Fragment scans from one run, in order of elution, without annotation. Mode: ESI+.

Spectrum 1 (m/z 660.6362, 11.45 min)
- VS [> 60 %]: 660.641
- M [5–25 %]: 222.150 / 260.238 / 335.229 / 453.062 / 508.545 / 601.081 / 657.377 / 657.490 / 657.541 / 657.612 / 658.379 / 658.545 / 658.603

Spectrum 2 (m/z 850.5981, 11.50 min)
- VS [> 60 %]: 226.951 / 609.614
- S [25–60 %]: 158.965 / 190.143 / 229.151 / 243.948 / 283.263 / 286.265 / 289.192 / 362.922 / 533.253 / 582.867 / 608.615 / 636.636

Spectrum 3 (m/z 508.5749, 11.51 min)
- VS [> 60 %]: 508.578
- S [25–60 %]: 506.559
- M [5–25 %]: 227.248 / 256.311 / 284.304 / 340.034 / 437.245 / 440.163 / 443.837 / 464.185 / 474.299 / 492.571 / 505.388 / 505.427

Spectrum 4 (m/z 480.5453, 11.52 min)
- VS [> 60 %]: 480.548
- M [5–25 %]: 107.967 / 158.969 / 175.964 / 194.013 / 262.927 / 270.316 / 414.872 / 439.833 / 441.305 / 443.148 / 455.105 / 477.483 / 478.495

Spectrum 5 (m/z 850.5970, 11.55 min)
- VS [> 60 %]: 850.601
- S [25–60 %]: 636.643
- M [5–25 %]: 121.098 / 146.113 / 226.949 / 242.926 / 243.011 / 243.938 / 288.927 / 498.919 / 540.338 / 716.615 / 846.574 / 847.617

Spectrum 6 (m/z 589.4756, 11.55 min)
- VS [> 60 %]: 589.479
- S [25–60 %]: 149.054
- M [5–25 %]: 184.885 / 235.137 / 249.141 / 261.181 / 276.272 / 430.934 / 524.847 / 554.375 / 571.467 / 587.409 / 587.470 / 587.540

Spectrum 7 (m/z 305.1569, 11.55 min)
- VS [> 60 %]: 305.157
- M [5–25 %]: 152.193 / 161.132 / 172.099 / 221.983 / 303.098 / 303.190

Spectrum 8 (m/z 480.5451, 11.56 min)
- VS [> 60 %]: 480.546
- M [5–25 %]: 243.941 / 272.951 / 315.148 / 334.285 / 355.332 / 362.290 / 419.387 / 421.366 / 437.257 / 478.315 / 478.505 / 478.533 / 478.776

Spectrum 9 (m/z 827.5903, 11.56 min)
- VS [> 60 %]: 824.585 / 827.599
- S [25–60 %]: 226.951 / 582.589 / 610.619 / 825.588 / 825.681
- M [5–25 %]: 214.971 / 216.967 / 584.608 / 611.639 / 612.640 / 613.640 / 825.727

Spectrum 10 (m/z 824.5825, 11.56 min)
- VS [> 60 %]: 824.586
- M [5–25 %]: 138.129 / 226.949 / 236.113 / 245.002 / 340.128 / 353.941 / 549.517 / 582.599 / 612.633 / 613.640 / 716.485 / 754.488 / 821.576

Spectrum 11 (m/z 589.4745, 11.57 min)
- VS [> 60 %]: 589.480
- M [5–25 %]: 261.186 / 292.200 / 587.463 / 587.547
- W [≤ 5 %]: 78.950 / 261.212 / 277.198 / 281.908 / 309.211 / 455.242 / 521.156 / 525.327 / 586.451

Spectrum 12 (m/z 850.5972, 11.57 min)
- VS [> 60 %]: 850.605
- M [5–25 %]: 215.973 / 226.953 / 287.111 / 342.339 / 362.926 / 373.910 / 498.902 / 651.874 / 748.663 / 846.598 / 847.604 / 847.720 / 848.728

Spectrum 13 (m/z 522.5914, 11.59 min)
- VS [> 60 %]: 522.598
- M [5–25 %]: 519.341 / 520.581
- W [≤ 5 %]: 196.109 / 226.954 / 252.876 / 288.923 / 298.275 / 320.859 / 330.850 / 385.186 / 388.854 / 481.962 / 505.297

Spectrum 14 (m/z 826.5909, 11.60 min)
- VS [> 60 %]: 824.589 / 826.596
- M [5–25 %]: 76.051 / 90.978 / 226.950 / 255.235 / 286.144 / 424.896 / 523.473 / 610.640 / 612.645 / 637.092 / 768.732 / 796.787

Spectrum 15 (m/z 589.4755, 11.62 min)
- VS [> 60 %]: 589.481
- M [5–25 %]: 261.182 / 571.470 / 587.462 / 587.547
- W [≤ 5 %]: 149.054 / 226.956 / 262.187 / 279.196 / 288.922 / 292.203 / 295.193 / 360.260 / 553.384

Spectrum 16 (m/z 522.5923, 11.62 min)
- VS [> 60 %]: 522.596
- M [5–25 %]: 270.319 / 520.579
- W [≤ 5 %]: 137.061 / 149.133 / 244.841 / 266.124 / 298.357 / 370.401 / 481.516 / 500.665 / 519.277 / 519.365 / 520.272

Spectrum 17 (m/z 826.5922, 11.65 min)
- VS [> 60 %]: 826.599
- M [5–25 %]: 112.077 / 150.074 / 164.106 / 214.963 / 226.951 / 288.924 / 345.135 / 457.840 / 582.588 / 584.614 / 612.637 / 823.773 / 824.591

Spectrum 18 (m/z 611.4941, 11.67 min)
- VS [> 60 %]: 611.501
- S [25–60 %]: 333.201
- M [5–25 %]: 149.047 / 275.178 / 279.196 / 301.174 / 332.185 / 355.065 / 383.247 / 518.845 / 542.842 / 578.146 / 608.664 / 609.401

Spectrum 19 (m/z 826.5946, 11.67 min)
- VS [> 60 %]: 826.593
- S [25–60 %]: 824.586
- M [5–25 %]: 135.110 / 226.947 / 297.188 / 313.912 / 359.251 / 387.984 / 466.537 / 469.347 / 583.610 / 610.628 / 613.666 / 823.541

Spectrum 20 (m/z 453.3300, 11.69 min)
- VS [> 60 %]: 187.084
- M [5–25 %]: 188.084 / 217.007 / 220.992 / 259.181 / 306.111 / 306.676 / 352.895 / 358.876 / 371.263 / 385.067 / 408.834 / 417.939 / 436.483

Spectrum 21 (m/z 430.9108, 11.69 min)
- VS [> 60 %]: 227.010
- M [5–25 %]: 123.109 / 135.089 / 135.110 / 149.132 / 165.096 / 165.135 / 175.162 / 192.123 / 207.152 / 243.175 / 286.166 / 329.360 / 365.194

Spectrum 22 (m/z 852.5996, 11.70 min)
- VS [> 60 %]: 850.823
- S [25–60 %]: 215.032 / 227.006
- M [5–25 %]: 105.098 / 123.144 / 159.004 / 168.135 / 243.063 / 245.059 / 246.067 / 549.514 / 637.871 / 783.209 / 849.813

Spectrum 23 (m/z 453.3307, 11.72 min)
- VS [> 60 %]: 187.132
- S [25–60 %]: 372.350
- M [5–25 %]: 134.842 / 180.159 / 189.073 / 267.271 / 289.073 / 316.103 / 325.271 / 346.983 / 352.993 / 354.997 / 367.310 / 385.370

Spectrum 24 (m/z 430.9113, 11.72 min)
- VS [> 60 %]: 227.067
- S [25–60 %]: 159.045
- M [5–25 %]: 107.141 / 147.120 / 165.177 / 226.921 / 227.935 / 229.073 / 234.275 / 251.740 / 321.025 / 329.311 / 389.448 / 415.487

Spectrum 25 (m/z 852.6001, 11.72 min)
- VS [> 60 %]: 851.044
- S [25–60 %]: 227.066
- M [5–25 %]: 136.119 / 200.251 / 215.082 / 217.083 / 289.073 / 321.373 / 466.777 / 608.909 / 609.929 / 636.967 / 718.992 / 720.221

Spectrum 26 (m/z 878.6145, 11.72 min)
- VS [> 60 %]: 877.069
- M [5–25 %]: 136.149 / 159.041 / 215.077 / 227.068 / 227.116 / 245.123 / 279.341 / 333.388 / 431.133 / 452.748 / 560.678 / 561.630 / 876.151

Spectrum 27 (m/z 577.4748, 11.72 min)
- VS [> 60 %]: 146.190 / 279.333 / 507.403 / 575.674 / 575.760
- S [25–60 %]: 141.118 / 177.187 / 186.183 / 227.077 / 341.417 / 363.129 / 415.381 / 574.445 / 574.635

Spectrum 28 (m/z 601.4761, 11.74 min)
- VS [> 60 %]: 279.336
- S [25–60 %]: 227.068 / 280.338
- M [5–25 %]: 281.338 / 363.113 / 530.783 / 598.706 / 599.767

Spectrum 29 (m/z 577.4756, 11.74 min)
- VS [> 60 %]: 534.831 / 575.759
- S [25–60 %]: 97.115 / 217.218 / 337.342 / 371.355 / 439.378 / 492.804 / 507.620 / 574.697 / 575.668 / 575.693 / 575.706 / 575.822

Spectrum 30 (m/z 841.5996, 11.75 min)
- VS [> 60 %]: 227.069
- S [25–60 %]: 431.131 / 839.039 / 840.041
- M [5–25 %]: 159.047 / 363.113 / 494.820 / 499.163 / 567.174 / 635.204 / 704.965 / 705.987 / 719.141 / 839.923

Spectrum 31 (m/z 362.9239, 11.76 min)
- VS [> 60 %]: 159.045 / 227.068
- M [5–25 %]: 91.025 / 125.103 / 157.071 / 158.181 / 197.203 / 227.148 / 228.073 / 229.061 / 320.916 / 360.395 / 361.334 / 361.419

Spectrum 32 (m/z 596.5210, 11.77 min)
- VS [> 60 %]: 227.067
- S [25–60 %]: 159.047 / 279.335 / 363.112 / 593.748
- M [5–25 %]: 121.127 / 151.185 / 165.146 / 295.085 / 462.006 / 510.598 / 583.346 / 594.765 / 594.966

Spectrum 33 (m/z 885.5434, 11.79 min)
- VS [> 60 %]: 592.575 / 593.575
- S [25–60 %]: 227.067 / 533.525 / 534.531 / 594.579 / 611.586 / 867.986
- M [5–25 %]: 494.808 / 868.995 / 882.045 / 882.160 / 883.072 / 883.167

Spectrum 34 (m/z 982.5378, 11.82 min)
- VS [> 60 %]: 612.955
- S [25–60 %]: 290.145 / 371.099 / 373.101 / 613.958 / 614.961
- M [5–25 %]: 159.045 / 215.253 / 233.281 / 291.142 / 292.138 / 371.053 / 372.100 / 844.020

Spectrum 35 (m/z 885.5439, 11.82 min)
- VS [> 60 %]: 592.568 / 593.578
- S [25–60 %]: 227.070 / 533.521 / 594.583 / 867.984 / 869.992
- M [5–25 %]: 459.446 / 466.772 / 534.533 / 611.601 / 868.993 / 882.062 / 883.074

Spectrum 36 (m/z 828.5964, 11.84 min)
- VS [> 60 %]: 827.027
- S [25–60 %]: 612.955 / 826.024
- M [5–25 %]: 227.067 / 245.125 / 402.467 / 467.783 / 494.815 / 582.892 / 584.922 / 613.966 / 614.968 / 824.981 / 826.127

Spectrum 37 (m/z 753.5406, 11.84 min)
- VS [> 60 %]: 227.065 / 497.569 / 709.745 / 711.750 / 712.740
- S [25–60 %]: 159.043 / 363.112 / 371.414 / 469.514 / 470.520 / 525.613 / 567.176 / 710.749 / 750.888

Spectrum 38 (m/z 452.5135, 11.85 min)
- VS [> 60 %]: 146.823 / 189.086 / 190.996 / 191.211 / 208.986 / 229.968 / 231.210 / 239.150 / 385.377 / 385.428 / 450.965
- S [25–60 %]: 364.450 / 449.246 / 450.657

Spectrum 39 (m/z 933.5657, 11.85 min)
- VS [> 60 %]: 227.066 / 549.521 / 550.538 / 551.533 / 636.617 / 931.125 / 932.044
- S [25–60 %]: 363.119 / 503.506 / 637.618 / 930.066 / 930.287 / 931.031 / 931.231

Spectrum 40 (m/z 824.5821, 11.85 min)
- VS [> 60 %]: 497.560 / 753.932
- S [25–60 %]: 215.087 / 227.068 / 582.895 / 612.951 / 754.940 / 822.002 / 823.003
- M [5–25 %]: 217.078 / 229.045 / 245.119 / 426.501 / 822.162

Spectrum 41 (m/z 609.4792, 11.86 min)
- VS [> 60 %]: 331.356 / 332.359 / 333.375
- S [25–60 %]: 205.253
- M [5–25 %]: 200.974 / 272.272 / 334.382 / 474.081 / 483.471 / 509.841 / 542.018 / 576.682 / 606.811 / 607.856

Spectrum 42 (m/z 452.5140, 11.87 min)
- VS [> 60 %]: 191.084 / 261.157 / 296.782 / 385.376
- S [25–60 %]: 187.131 / 266.938 / 296.360 / 315.316 / 318.083 / 323.391 / 325.230 / 345.404 / 386.381 / 412.460

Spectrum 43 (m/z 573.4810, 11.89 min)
- VS [> 60 %]: 144.116 / 228.018 / 279.261 / 303.984 / 343.417 / 439.263 / 507.259 / 532.437 / 554.986 / 570.198 / 570.542 / 570.610 / 570.861 / 571.619

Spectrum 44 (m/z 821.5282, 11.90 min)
- VS [> 60 %]: 753.740
- S [25–60 %]: 754.742
- M [5–25 %]: 106.963 / 132.124 / 215.023 / 227.009 / 228.027 / 267.189 / 497.433 / 510.908 / 582.733 / 739.672 / 755.737 / 774.035

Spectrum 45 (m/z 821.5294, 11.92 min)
- VS [> 60 %]: 753.546
- S [25–60 %]: 754.555
- M [5–25 %]: 136.051 / 214.968 / 216.972 / 226.949 / 345.210 / 498.338 / 612.651 / 688.623 / 753.633 / 755.553 / 819.540 / 819.732

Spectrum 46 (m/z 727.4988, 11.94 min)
- VS [> 60 %]: 727.505
- S [25–60 %]: 685.433 / 725.573
- M [5–25 %]: 293.196 / 497.752 / 525.391 / 583.612 / 640.491 / 661.405 / 686.453 / 689.987 / 723.504 / 723.586 / 725.673

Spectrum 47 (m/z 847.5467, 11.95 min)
- VS [> 60 %]: 779.565 / 780.565
- M [5–25 %]: 226.953 / 424.912 / 497.309 / 523.321 / 573.492 / 669.434 / 782.571 / 801.547 / 843.592 / 844.099 / 844.619 / 845.606

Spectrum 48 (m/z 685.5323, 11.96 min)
- VS [> 60 %]: 289.179 / 329.209
- S [25–60 %]: 359.254 / 639.533 / 640.536
- M [5–25 %]: 248.175 / 249.147 / 290.181 / 330.213 / 357.240 / 358.248 / 641.544 / 683.430 / 685.539

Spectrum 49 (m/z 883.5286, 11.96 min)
- VS [> 60 %]: 593.276 / 883.536
- S [25–60 %]: 533.254 / 592.265 / 594.282
- M [5–25 %]: 459.233 / 467.538 / 534.264 / 595.275 / 753.563 / 879.627 / 880.623 / 881.608 / 881.759

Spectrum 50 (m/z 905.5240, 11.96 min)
- VS [> 60 %]: 539.241 / 577.242
- S [25–60 %]: 226.949 / 517.220 / 540.245 / 663.278 / 702.859 / 902.638 / 903.642 / 905.534
- M [5–25 %]: 362.927 / 520.248 / 623.283 / 903.565

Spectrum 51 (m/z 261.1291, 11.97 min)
- VS [> 60 %]: 261.131
- M [5–25 %]: 204.100 / 219.032 / 259.141 / 259.292

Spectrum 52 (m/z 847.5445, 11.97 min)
- VS [> 60 %]: 779.565
- S [25–60 %]: 780.573
- M [5–25 %]: 226.952 / 497.315 / 608.615 / 711.085 / 781.573 / 801.547 / 844.079 / 844.588 / 844.739 / 844.782 / 845.077 / 845.597

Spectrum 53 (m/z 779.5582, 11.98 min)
- VS [> 60 %]: 779.565
- M [5–25 %]: 497.307 / 523.325
- W [≤ 5 %]: 239.234 / 313.274 / 494.559 / 498.313 / 524.330 / 711.091 / 775.716 / 775.873 / 776.732 / 777.544 / 777.690

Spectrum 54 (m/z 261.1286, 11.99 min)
- VS [> 60 %]: 261.132
- M [5–25 %]: 121.088 / 121.884 / 206.121 / 215.103 / 259.110

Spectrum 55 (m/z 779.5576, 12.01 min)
- VS [> 60 %]: 779.564
- M [5–25 %]: 497.308 / 498.304 / 523.323
- W [≤ 5 %]: 203.050 / 226.951 / 239.237 / 243.087 / 371.163 / 524.329 / 646.577 / 775.544 / 775.887 / 776.726

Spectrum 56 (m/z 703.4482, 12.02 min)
- VS [> 60 %]: 703.457
- S [25–60 %]: 226.953 / 430.914
- M [5–25 %]: 110.057 / 158.965 / 225.093 / 362.927 / 467.538 / 498.897 / 699.483 / 701.395 / 701.456 / 701.514 / 701.764

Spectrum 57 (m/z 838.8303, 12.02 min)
- VS [> 60 %]: 158.964 / 226.951
- S [25–60 %]: 146.072 / 175.202 / 222.117 / 371.179 / 430.914 / 498.913 / 499.903 / 585.372 / 634.875 / 779.572 / 836.582 / 836.749

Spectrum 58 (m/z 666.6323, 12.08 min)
- VS [> 60 %]: 666.639
- M [5–25 %]: 226.952 / 264.269 / 282.280 / 288.921 / 311.298 / 362.931 / 430.915 / 648.637 / 649.634 / 663.504 / 663.547 / 664.440 / 664.938

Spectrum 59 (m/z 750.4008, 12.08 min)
- VS [> 60 %]: 709.382
- S [25–60 %]: 710.387 / 711.381
- M [5–25 %]: 466.539 / 693.351 / 712.381 / 746.851 / 747.850 / 748.859 / 750.411
- W [≤ 5 %]: 315.065 / 746.690 / 747.579 / 747.729

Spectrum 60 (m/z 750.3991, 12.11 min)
- VS [> 60 %]: 709.384 / 711.382
- S [25–60 %]: 710.388 / 712.385
- M [5–25 %]: 688.619 / 713.387 / 746.846 / 747.851
- W [≤ 5 %]: 494.564 / 694.350 / 695.346 / 746.913 / 748.759 / 748.856

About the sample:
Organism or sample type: Cyanobacteria
Instrument: maXis
Preparation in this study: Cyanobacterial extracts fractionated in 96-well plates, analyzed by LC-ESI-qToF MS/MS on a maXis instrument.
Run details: method: LC-ESI-qToF MS/MS, maXis
Title: Cyanobacteria
